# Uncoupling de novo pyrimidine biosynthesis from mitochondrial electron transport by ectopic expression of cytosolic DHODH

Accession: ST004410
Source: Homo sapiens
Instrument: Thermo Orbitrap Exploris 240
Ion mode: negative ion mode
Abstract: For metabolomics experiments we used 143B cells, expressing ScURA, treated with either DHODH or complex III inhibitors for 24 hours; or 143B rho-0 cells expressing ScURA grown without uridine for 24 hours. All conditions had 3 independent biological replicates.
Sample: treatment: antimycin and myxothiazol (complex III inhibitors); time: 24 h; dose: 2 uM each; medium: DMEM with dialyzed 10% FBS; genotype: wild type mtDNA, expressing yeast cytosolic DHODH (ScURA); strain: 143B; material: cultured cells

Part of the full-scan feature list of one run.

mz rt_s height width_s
103.040 433 1.5e5 6
146.025 433 1.4e5 9
632.257 434 2.4e5 6
237.134 434 1.9e5 13
381.109 435 9.3e5 6
316.117 435 4.4e5 12
184.961 435 2.7e5 26
346.126 435 2.0e5 8
116.035 435 1.8e5 12
325.185 435 1.4e5 6
112.040 435 1.2e5 6
242.080 436 1.5e6 17
436.158 436 1.4e6 10
256.096 436 8.3e5 10
197.022 436 5.1e5 10
192.988 436 2.5e5 8
354.072 436 2.5e5 15
312.046 436 2.2e5 10
99.009 436 1.8e5 14
242.052 437 1.2e6 21
165.019 437 5.4e5 10
239.140 437 2.9e5 77
103.999 437 1.7e5 9
125.024 437 1.4e5 11
328.117 438 9.4e5 8
304.071 438 4.9e5 12
307.115 438 3.3e5 14
95.014 438 2.8e5 9
128.997 438 2.4e5 42
82.030 438 2.1e5 16
366.108 439 4.9e5 23
387.164 439 3.9e5 6
170.997 439 2.3e5 21
185.155 439 2.0e5 12
199.000 439 1.6e5 23
349.071 439 1.2e5 5
166.054 440 9.8e5 30
381.101 440 1.6e5 7
161.046 441 8.9e5 19
119.035 441 7.8e5 14
310.126 441 7.6e5 7
348.106 441 4.3e5 6
168.043 441 1.4e5 6
113.024 442 1.8e6 17
237.124 442 7.1e5 33
61.000 442 6.9e5 10
275.054 442 2.8e5 10
143.035 443 7.4e5 11
417.187 443 6.2e5 15
188.068 443 6.2e5 7
196.054 443 5.9e5 12
85.030 443 5.0e5 15
60.009 443 4.1e5 4
226.865 443 4.0e5 8
368.108 443 3.2e5 28
130.062 443 3.2e5 6
141.017 443 2.5e5 13
249.109 443 2.3e5 8
149.046 443 2.2e5 18
383.100 443 1.9e5 12
277.033 444 8.5e5 10
842.165 444 6.9e5 10
282.065 444 4.4e5 13
547.168 444 4.3e5 19
421.586 444 2.8e5 8
349.161 444 2.1e5 8
684.083 444 2.1e5 8
462.128 444 1.5e5 11
508.121 445 3.2e5 10
180.059 445 3.2e5 14
188.093 445 2.2e5 7
278.981 445 2.1e5 14
83.014 445 2.0e5 13
103.040 445 1.4e5 5
241.181 445 1.3e5 10
686.099 445 3.0e5 12
309.109 445 3.0e5 8
116.929 445 2.6e5 10
241.012 445 1.9e5 6
205.160 445 1.6e5 13
239.065 446 3.1e5 6
402.164 446 2.5e5 18
89.043 446 1.7e5 11
664.118 447 1.4e6 10
227.065 447 2.2e5 6
385.146 447 1.9e5 10
496.109 448 4.2e5 8
254.221 448 1.7e5 11
430.993 448 1.4e5 7
131.071 449 2.1e5 12
614.163 449 1.7e5 6
517.164 449 1.5e5 7
314.116 450 4.5e5 14
356.149 451 6.5e5 13
481.163 451 4.5e5 12
306.064 451 3.5e5 6
434.134 451 2.3e5 10
60.986 452 6.2e5 10
457.167 452 2.6e5 17
203.020 452 2.6e5 6
